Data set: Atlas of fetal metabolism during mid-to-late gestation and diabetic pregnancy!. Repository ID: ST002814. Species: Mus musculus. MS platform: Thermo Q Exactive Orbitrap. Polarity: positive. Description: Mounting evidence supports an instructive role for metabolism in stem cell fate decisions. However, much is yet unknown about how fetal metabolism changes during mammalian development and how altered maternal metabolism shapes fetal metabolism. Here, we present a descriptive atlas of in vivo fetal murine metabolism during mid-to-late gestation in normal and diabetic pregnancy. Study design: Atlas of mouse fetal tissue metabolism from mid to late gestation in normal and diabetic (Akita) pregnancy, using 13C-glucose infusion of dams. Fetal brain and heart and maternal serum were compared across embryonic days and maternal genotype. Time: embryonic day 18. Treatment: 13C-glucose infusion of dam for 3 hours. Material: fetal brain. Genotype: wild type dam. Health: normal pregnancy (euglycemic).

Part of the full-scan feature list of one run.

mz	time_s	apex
184.097	212	1.2e5
324.091	212	1.0e5
221.115	212	7.0e4
220.103	212	6.1e4
220.163	212	4.6e4
98.023	212	3.5e4
220.068	212	2.3e4
269.100	212	2.2e4
134.072	212	2.1e4
311.126	212	1.9e4
365.206	212	1.9e4
262.193	212	1.8e4
191.048	212	1.5e4
227.102	212	1.5e4
396.915	212	1.4e4
191.103	212	1.2e4
200.165	212	9.1e3
228.232	215	1.7e5
139.050	215	7.0e4
182.056	215	6.6e4
220.096	215	3.7e4
135.075	215	2.4e4
150.120	215	1.9e4
175.108	215	1.6e4
236.112	215	1.6e4
480.230	215	1.5e4
231.116	215	1.1e4
213.112	215	1.1e4
286.201	215	1.1e4
193.002	215	9.4e3
245.095	219	6.6e4
242.112	219	6.2e4
220.132	219	4.8e4
220.092	219	2.5e4
255.144	219	1.7e4
187.096	219	1.1e4
195.065	219	9.9e3
245.149	222	1.4e5
220.028	222	7.5e4
182.048	222	5.6e4
90.055	222	5.3e4
186.076	222	3.0e4
220.100	222	3.0e4
355.172	222	2.6e4
427.154	222	2.2e4
234.982	222	1.9e4
139.042	222	1.9e4
415.210	222	1.7e4
384.220	222	1.2e4
273.144	222	1.2e4
353.206	222	9.6e3
146.081	225	9.1e4
200.092	225	7.0e4
192.086	225	5.8e4
171.076	225	5.5e4
276.180	225	4.5e4
401.102	225	4.4e4
220.160	225	3.3e4
207.124	225	3.1e4
258.170	225	2.8e4
114.062	225	2.4e4
137.059	225	2.2e4
176.070	225	1.8e4
300.289	225	1.7e4
302.305	225	1.7e4
271.092	225	1.6e4
122.060	225	1.3e4
148.088	225	1.2e4
279.101	225	1.0e4
212.014	228	1.6e5
333.176	228	1.1e5
114.034	228	7.1e4
215.139	228	6.8e4
115.087	228	6.4e4
185.059	228	6.4e4
190.014	228	6.3e4
211.996	228	4.4e4
253.093	228	3.6e4
126.022	228	3.5e4
126.066	228	2.9e4
210.134	228	2.7e4
205.118	228	2.3e4
166.050	228	1.6e4
114.050	228	1.4e4
209.059	228	1.4e4
97.992	228	1.1e4
115.063	231	5.6e4
146.117	231	4.0e4
227.125	231	3.6e4
136.048	231	2.9e4
401.247	231	2.5e4
270.181	231	1.1e4
218.102	235	6.9e4
325.153	235	6.8e4
114.098	235	6.0e4
134.072	235	3.6e4
149.081	235	3.6e4
114.080	235	3.6e4
114.071	235	3.5e4
212.108	235	3.4e4
246.144	235	3.1e4
166.097	235	2.6e4
174.076	235	2.6e4
114.070	235	2.5e4
189.148	235	2.3e4
152.057	235	1.8e4
180.102	235	1.7e4
257.168	235	1.5e4
158.096	235	1.5e4
110.072	235	1.3e4
129.066	235	1.3e4
308.090	235	1.3e4
385.196	238	1.8e5
166.107	238	1.6e5
114.055	238	9.8e4
166.111	238	8.9e4
103.054	238	5.7e4
383.217	238	5.2e4
166.057	238	4.9e4
114.054	238	3.9e4
152.037	238	3.0e4
170.092	238	2.5e4
138.055	238	2.4e4
423.083	238	2.3e4
128.071	238	2.3e4
326.145	238	1.7e4
141.110	238	1.5e4
178.035	238	1.5e4
252.089	238	1.3e4
447.357	238	1.3e4
172.110	238	1.2e4
141.048	238	1.1e4
331.164	241	1.7e5
200.237	241	1.5e5
404.217	241	1.2e5
212.011	241	1.1e5
188.068	241	9.6e4
181.053	241	8.6e4
210.050	241	6.8e4
149.060	241	5.9e4
355.093	241	4.8e4
190.086	241	3.9e4
336.191	241	3.9e4
333.111	241	3.9e4
131.049	241	3.5e4
172.152	241	3.4e4
244.063	241	3.0e4
180.033	241	2.8e4
207.113	241	2.7e4
179.063	241	2.5e4
383.181	241	2.3e4
107.049	241	2.0e4
148.133	241	2.0e4
77.038	241	1.7e4
421.137	241	1.6e4
141.021	241	1.5e4
173.092	241	1.4e4
489.169	241	1.4e4
245.059	241	1.3e4
346.160	241	1.3e4
321.165	241	1.3e4
117.066	241	1.1e4
198.123	241	9.6e3
166.092	244	1.1e5
212.126	244	1.0e5
212.084	244	1.0e5
167.083	244	8.6e4
120.066	244	6.5e4
166.096	244	6.1e4
215.094	244	5.6e4
166.101	244	5.2e4
382.200	244	4.3e4
212.138	244	3.8e4
118.065	244	3.7e4
120.046	244	3.5e4
114.079	244	3.1e4
472.180	244	3.1e4
437.169	244	3.0e4
212.116	244	3.0e4
212.075	244	3.0e4
248.064	244	2.8e4
283.140	244	2.7e4
120.095	244	2.0e4
548.295	244	1.9e4
243.137	244	1.7e4
262.143	244	1.6e4
189.087	244	1.6e4
95.061	244	1.5e4
201.123	244	1.5e4
225.134	244	1.4e4
117.070	244	1.2e4
294.154	244	1.2e4
184.118	247	3.5e4
352.123	247	2.3e4
139.098	247	2.2e4
120.116	247	2.1e4
269.149	247	2.1e4
254.123	247	1.7e4
480.161	247	1.7e4
320.096	247	1.5e4
